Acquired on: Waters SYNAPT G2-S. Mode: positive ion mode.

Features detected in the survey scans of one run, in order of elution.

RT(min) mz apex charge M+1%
12.02 714.746 2.2e2 - -
12.02 209.126 2.2e2 - -
12.07 153.103 5.4e2 - -
12.07 400.218 3.6e2 - -
12.07 258.279 3.2e2 - -
12.07 350.269 3.0e2 - -
12.07 192.112 2.1e2 - -
12.07 484.781 2.1e2 - -
12.15 152.118 8.6e2 - -
12.15 243.121 7.2e2 - -
12.15 135.092 3.8e2 - -
12.15 382.312 3.4e2 - -
12.15 164.107 3.0e2 - -
12.15 787.580 2.6e2 - -
12.15 637.246 2.5e2 - -
12.15 788.680 2.2e2 - -
12.15 688.736 2.0e2 - -
12.15 329.228 2.0e2 - -
12.15 317.050 1.7e2 - -
12.21 468.805 3.4e2 - -
12.21 505.167 3.4e2 - -
12.21 160.097 2.8e2 - -
12.21 831.667 2.7e2 - -
12.21 338.283 2.5e2 - -
12.21 155.119 2.4e2 - -
12.21 232.146 2.0e2 - -
12.29 257.136 1.0e3 1 21
12.29 817.661 5.3e2 - -
12.29 719.524 3.9e2 - -
12.29 562.797 3.5e2 - -
12.29 305.099 3.1e2 - -
12.29 204.150 1.7e2 - -
12.34 761.567 4.0e2 - -
12.34 782.734 2.9e2 - -
12.34 520.818 2.9e2 - -
12.34 126.112 2.9e2 - -
12.34 163.088 2.5e2 - -
12.34 804.655 2.2e2 - -
12.34 479.850 2.1e2 - -
12.34 207.096 2.0e2 - -
